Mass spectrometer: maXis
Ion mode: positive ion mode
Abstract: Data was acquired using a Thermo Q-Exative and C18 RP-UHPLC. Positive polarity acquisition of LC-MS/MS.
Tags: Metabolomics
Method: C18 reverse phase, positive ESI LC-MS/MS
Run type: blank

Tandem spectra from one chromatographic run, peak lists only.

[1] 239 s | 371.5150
100.9709;74
120.9743;74
243.9351;49
247.9306;80
254.9263;52
265.9365;56
279.9762;47
288.9831;52
289.9473;53
297.9867;100
311.9447;57
316.9401;40
327.9992;49
331.9540;52
353.9584;41

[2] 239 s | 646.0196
110.0670;8
129.0974;11
132.0825;11
153.1005;10
203.1026;12
227.0585;8
235.9295;8
270.1415;8
320.1867;9
349.2137;9
353.9588;10
368.3674;14
413.1682;8
417.8079;8
422.8213;8
435.0695;8
439.2468;8
446.9002;8
447.9725;13
450.8425;8
453.2560;8
456.3466;8
476.9196;9
483.8080;8
485.8926;12
491.8211;9
500.1800;8
508.1834;9
508.2238;8
533.1946;8
582.3969;8
593.9776;10
607.1116;8
626.7781;9
644.0064;100
646.0126;15

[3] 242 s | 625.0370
289.9420;3
331.9511;5
351.9589;2
393.9680;5
413.9758;3
415.9712;3
455.9872;4
475.9910;4
477.9890;7
540.0048;15
541.0083;4
558.0143;6
622.0285;100
623.0309;36

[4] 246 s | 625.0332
289.9425;2
331.9535;3
393.9685;5
413.9748;3
415.9714;4
455.9875;4
475.9939;4
477.9881;6
478.9883;2
540.0056;15
541.0065;4
558.0126;5
622.0293;100
623.0310;35

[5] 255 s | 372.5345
100.9693;85
120.9771;67
121.0000;44
229.9179;78
246.9189;63
247.9307;100
265.9359;42
288.9295;43
288.9817;69
289.9300;41
289.9847;47
297.9891;43
317.9970;43
353.9659;58
355.9560;66

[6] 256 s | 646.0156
110.0733;8
129.0636;8
129.0975;8
155.1168;9
163.0977;8
186.1231;9
200.0853;7
209.1245;9
278.0768;9
286.1504;9
288.0704;10
332.8777;10
348.3412;10
375.9468;9
376.1806;8
384.8202;9
412.8491;9
417.9543;7
430.8132;8
436.3311;9
450.8215;9
457.8087;8
463.4920;9
475.2670;10
477.3756;8
480.5037;11
513.7603;8
514.8062;8
522.7344;8
524.9503;8
546.8177;8
571.9615;9
602.7502;8
611.2725;8
633.3801;10
644.0114;100

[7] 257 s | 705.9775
84.9626;9
120.0703;9
133.0782;7
136.0716;7
166.0996;9
168.2200;7
170.0036;8
226.1189;9
247.9415;9
325.1862;7
349.9683;7
350.8614;9
370.1667;7
408.8799;9
410.3563;9
470.8438;13
484.5124;7
512.5533;7
539.7145;9
544.7928;8
546.9294;7
556.3094;7
562.7870;8
580.2976;7
583.2129;7
584.8367;8
602.0151;9
602.3599;7
605.8975;8
622.0220;11
623.0362;7
644.0094;100
644.1674;8
645.0101;13
654.6743;9
705.9857;9

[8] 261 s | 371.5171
100.9698;38
118.9771;44
120.9809;40
229.9174;39
247.9316;100
251.9267;39
252.9287;45
265.9442;47
271.9336;51
274.9251;42
285.9476;49
290.9286;46
290.9897;52
297.9839;71
309.9488;38
311.9441;38
313.9482;47
331.9556;40
353.9612;40
355.9483;64

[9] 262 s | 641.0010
86.0932;23
134.8915;20
166.0074;20
175.0275;24
242.1813;21
246.9222;19
283.1687;25
290.9219;21
300.8658;22
307.9901;23
332.8561;21
342.8788;22
345.6824;21
361.1727;18
414.8511;19
429.9803;18
431.8167;26
436.0572;25
457.3199;21
467.8034;26
488.3094;19
494.3110;19
502.8068;19
513.0893;20
517.9950;30
518.9233;23
519.7890;29
526.9017;19
539.7517;19
541.9957;26
582.0119;39
602.0207;100
603.0251;27
605.7479;22
622.0272;36
639.1671;25

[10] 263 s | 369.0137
95.0486;39
105.0411;39
243.9369;44
245.9356;46
246.9255;43
247.9301;40
249.9774;50
271.9314;47
277.9675;41
285.8580;50
290.9558;43
296.8517;41
297.9850;100
299.8926;39
307.9538;43
308.9874;48
311.9493;49
313.9449;83
331.9499;47
336.9472;46
353.9564;85

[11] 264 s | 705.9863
84.9113;13
134.0478;12
152.0594;11
182.0987;11
186.1069;12
223.1098;13
244.1095;10
249.9019;10
269.1200;11
278.1233;12
314.6616;10
339.2079;11
390.8416;12
393.6922;10
398.3445;12
426.1839;14
428.8351;10
459.7634;12
494.8239;12
515.0815;12
516.1785;11
536.0264;14
536.7864;10
560.7729;10
563.7616;13
570.4034;10
596.2524;13
596.8011;10
602.0164;17
617.8276;10
624.3521;11
625.7636;10
644.0097;100
645.0100;21
698.3349;10
705.9775;56

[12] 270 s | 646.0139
110.0588;11
120.0790;13
129.1054;11
166.0868;10
188.0755;10
223.0860;10
278.1896;10
285.1425;10
286.1370;9
299.1304;9
356.7095;9
360.2514;9
367.6658;11
386.1943;13
401.1068;11
428.8391;13
450.3110;9
454.8274;11
455.1118;10
465.8061;10
481.2057;10
484.8364;12
486.7950;10
487.7956;12
501.9958;9
503.8370;10
508.2957;10
508.5378;14
511.3300;10
514.9056;9
522.7301;10
577.6907;9
602.0624;11
622.0281;25
638.9158;11
644.0110;100

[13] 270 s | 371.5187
100.9695;100
228.9046;38
228.9719;42
229.9209;40
243.9358;44
254.9316;41
269.9302;36
276.9774;41
297.9863;64
308.9917;41
309.9420;44
313.9532;50
316.9415;57
331.9529;63
355.9512;76

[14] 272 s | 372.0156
120.9780;100
149.9424;41
229.9206;53
234.9290;45
247.9309;98
254.9232;72
271.9344;50
276.9881;70
285.9478;34
288.9383;38
288.9855;45
297.9864;72
299.2162;38
306.9965;42
338.9352;66
352.9460;53

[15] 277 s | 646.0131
120.0812;10
127.0883;11
147.1189;19
209.0556;13
272.0106;15
304.2788;13
322.8996;14
326.1836;12
327.3516;11
331.1897;14
336.1173;11
358.2130;11
359.8704;11
392.8445;10
409.4390;11
424.8264;11
426.8407;14
437.0748;12
443.7624;12
449.8049;11
465.2270;14
470.4255;13
470.8352;11
500.7805;12
515.3161;13
538.7775;12
545.9629;11
554.2530;15
557.6467;16
562.7848;14
566.2754;13
566.7722;14
568.4204;11
622.0238;15
639.7601;15
644.0103;100

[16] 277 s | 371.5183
120.9755;77
229.9202;75
243.9403;45
247.9331;100
270.9730;59
271.9292;60
288.9818;52
297.9872;53
306.9946;52
307.9491;46
307.9889;71
313.9385;53
317.9886;58
353.9532;61

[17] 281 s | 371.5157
100.9702;49
138.9926;39
189.0034;40
229.9178;100
246.9143;39
248.9778;40
265.9500;40
271.9286;64
278.9923;59
285.9462;41
288.9213;40
297.9854;74
329.9461;54
331.9518;61
331.9983;44
351.9627;40
353.9561;63
355.9473;62
358.9483;48

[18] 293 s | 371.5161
100.9701;27
118.9792;29
120.9739;29
136.9984;37
231.9524;34
247.9305;100
250.9746;26
254.9211;28
267.9418;27
269.9314;26
271.9249;41
288.9777;30
290.9248;28
291.9195;35
296.9402;25
297.9817;66
298.0014;30
311.9440;24
313.9421;48
333.9412;30
355.9496;40

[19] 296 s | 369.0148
100.9694;40
120.0287;40
138.9904;48
229.9250;53
243.9342;51
246.9147;48
247.9328;100
254.9288;39
264.9908;39
269.9423;45
270.9801;38
279.9715;38
280.9796;39
291.9282;45
297.9895;68
308.9991;39
310.9346;48
331.9513;50
353.9495;42
355.9543;39

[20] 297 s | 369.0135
120.9764;70
125.9903;57
165.0048;47
169.0538;47
170.0115;47
228.9706;100
229.9214;56
267.9112;51
270.9801;47
298.9926;50
303.8938;49
303.9735;49
311.9403;53
313.9396;54
317.9901;69
321.1976;60
328.8710;56
353.9551;56

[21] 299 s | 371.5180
120.9775;61
125.9914;44
210.9193;47
227.9820;42
243.9393;46
247.9309;100
254.9230;41
269.9369;36
272.9182;47
288.9834;48
289.0496;52
296.9337;48
307.9938;36
313.9392;52
328.0046;45
329.9597;61
331.9703;39
355.9500;98

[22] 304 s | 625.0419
269.9350;2
289.9435;3
291.9372;2
331.9539;2
351.9589;2
393.9683;4
413.9749;3
415.9710;2
455.9856;3
475.9890;4
477.9897;6
540.0059;14
541.0088;4
558.0159;5
622.0287;100
623.0312;33

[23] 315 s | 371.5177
120.9753;45
149.0130;54
229.9208;58
232.9436;45
247.9325;91
251.9298;42
265.9431;48
269.9342;78
271.9297;70
285.9510;54
286.9379;53
288.9812;100
297.9857;54
299.8996;42
309.9784;60
313.9416;46
319.9942;58
351.9649;52
353.9572;55
355.9514;79

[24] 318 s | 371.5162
80.0516;41
145.0239;47
149.0276;39
212.9165;54
229.9206;42
232.9193;53
245.9356;54
247.9333;73
276.9840;39
288.9938;44
297.9915;39
308.9916;39
331.9509;54
339.1822;41
352.9483;44
355.9515;100

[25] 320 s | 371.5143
100.9709;50
157.0042;32
212.9084;34
227.9251;33
243.9354;46
247.9351;100
249.9868;53
254.9276;36
288.9872;42
297.9902;44
331.9470;34

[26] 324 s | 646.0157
137.0799;10
180.0842;10
194.0907;10
197.7778;10
208.0737;9
227.0646;9
247.1097;9
249.1231;10
299.1794;10
302.1188;9
355.7340;9
370.0177;10
397.9677;12
414.8528;9
419.3699;9
424.1752;10
427.8106;11
446.7996;12
456.8056;9
471.1588;9
472.1648;10
493.4274;11
494.7751;9
498.1504;10
515.7811;10
524.7774;9
527.7554;9
532.7084;10
532.7818;11
552.7981;9
562.2474;10
562.7660;10
602.0283;11
622.0225;14
644.0053;100
644.0790;10

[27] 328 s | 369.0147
100.9694;63
186.9622;46
193.9404;49
194.9022;46
208.0135;49
212.9097;100
229.9206;81
238.0075;49
238.0382;45
243.9328;93
245.9348;66
247.9307;97
248.9809;62
251.9268;100
252.9312;60
290.9204;45
297.9987;69
308.9911;75
311.9443;64
318.2015;47
331.9441;55
334.8871;46
353.9584;85
355.9475;69

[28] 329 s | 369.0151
100.9718;91
136.0809;45
138.9854;39
204.9749;48
229.9218;56
247.9298;100
254.9307;40
269.9359;43
288.9815;39
297.9887;52
310.8928;52
311.9493;79
316.9545;45
331.9555;47
341.2380;80
355.9802;64

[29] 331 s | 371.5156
186.9622;37
229.9239;62
243.9393;54
246.9161;45
247.9291;100
256.9114;32
271.9306;38
276.9775;41
279.9764;33
282.8311;31
285.9911;38
290.9142;31
292.9158;32
311.9455;35
313.9400;36
329.8888;32
329.9567;38
355.9516;35

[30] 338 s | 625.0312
331.9529;3
393.9678;5
413.9784;3
415.9726;3
455.9850;3
475.9901;5
477.9872;7
540.0046;16
541.0085;3
558.0150;6
622.0281;100
623.0306;33

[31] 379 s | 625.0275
289.9409;2
331.9522;3
393.9693;5
413.9749;3
415.9702;3
455.9845;3
475.9933;5
477.9880;8
540.0048;15
541.0081;4
558.0189;5
559.0163;3
622.0290;100
622.1057;2
623.0308;37

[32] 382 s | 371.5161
120.9773;100
249.9791;61
256.8701;63
267.9766;65
269.9053;60
271.9311;89
289.9497;69
292.9567;61
293.0826;57
297.9851;87
299.8987;60
302.8796;60
309.0049;61
311.9494;76
317.9960;58
331.9524;70
342.9050;60

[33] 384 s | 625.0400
289.9424;2
331.9511;4
393.9698;4
413.9745;2
415.9705;2
455.9863;4
475.9937;4
477.9881;6
540.0063;16
541.0077;5
558.0137;5
622.0284;100
623.0309;35

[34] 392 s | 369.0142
86.0047;51
105.0004;46
134.1054;55
159.1137;47
196.9484;45
203.9621;46
228.9168;53
229.9270;54
243.9312;55
246.9348;49
247.9299;64
248.9428;72
252.9850;46
259.9827;44
265.9412;74
269.9360;56
275.1641;44
288.9937;45
292.1916;51
292.9056;49
297.9867;64
306.9097;47
308.9889;45
310.0276;49
343.0302;54
355.9540;100

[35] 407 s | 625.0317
289.9431;2
331.9509;4
351.9607;2
352.9482;2
373.9608;2
393.9676;5
413.9792;2
415.9698;3
455.9858;4
475.9925;5
477.9883;7
540.0051;15
541.0090;4
558.0168;7
622.0284;100
623.0308;35

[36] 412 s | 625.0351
248.9773;2
269.9353;3
289.9407;3
331.9517;3
393.9699;4
413.9748;2
415.9708;4
455.9867;4
475.9939;6
477.9891;5
540.0051;15
541.0076;5
558.0182;4
622.0280;100
623.0312;37

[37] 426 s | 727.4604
209.0327;4
216.1513;3
262.1154;3
287.1469;3
309.1636;4
363.8450;4
398.8686;4
419.3416;4
429.3294;4
435.2068;3
440.8152;3
457.7495;4
458.8390;4
470.9821;3
517.7833;4
530.1377;4
566.1622;3
569.8957;6
577.2610;3
596.1895;4
598.7503;4
598.8622;3
610.7717;3
612.8423;3
621.7422;3
629.8033;3
650.7640;4
654.4001;3
660.9155;3
670.7157;3
678.0282;4
685.5080;3
686.6327;3
689.7250;4
703.9623;3
727.4568;100

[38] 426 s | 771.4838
132.9843;7
158.9683;7
219.0545;7
343.0265;10
343.9918;8
350.9957;8
373.0642;11
382.2315;10
391.8445;7
404.3185;7
411.3159;7
426.8450;7
440.7855;7
472.8272;7
478.8278;7
480.8091;8
502.0139;8
509.3542;9
515.8896;8
536.0675;8
548.2183;10
551.4161;7
582.7621;8
590.9974;7
593.7504;8
618.3909;10
622.0248;8
631.0762;7
640.7363;7
643.9710;10
692.6782;8
693.9869;7
721.1876;10
753.3679;8
765.0130;7
771.4821;100

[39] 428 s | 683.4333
139.0820;4
178.1183;4
215.0888;4
225.1576;4
236.9997;4
277.1000;4
286.8843;3
293.1950;4
301.1385;6
324.9464;4
335.1270;4
339.1459;4
346.1930;5
364.4218;4
367.4375;4
388.3737;4
392.8646;5
407.8440;4
420.4498;4
427.3218;4
433.2103;4
450.7798;4
458.8349;4
461.7993;5
472.2819;4
478.2540;4
506.8003;4
507.8167;5
538.8011;4
542.8417;5
543.5275;4
586.3358;5
603.6982;4
625.7194;4
640.1031;6
683.4324;100

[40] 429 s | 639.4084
139.1030;6
199.0978;7
217.0730;5
235.9023;8
243.0268;6
283.2726;6
287.1474;7
293.1950;5
315.2016;6
322.8641;6
328.1844;7
339.2170;9
356.2369;6
357.2278;13
361.9781;6
365.1318;5
372.8685;5
373.6559;6
382.1734;6
391.8447;6
394.2567;5
412.3206;7
413.9894;8
422.8583;6
427.3382;7
462.8379;6
466.7767;6
472.9863;6
526.3000;6
526.9935;6
548.7400;5
556.0944;6
591.0947;6
602.0085;8
603.0243;8
639.4057;100
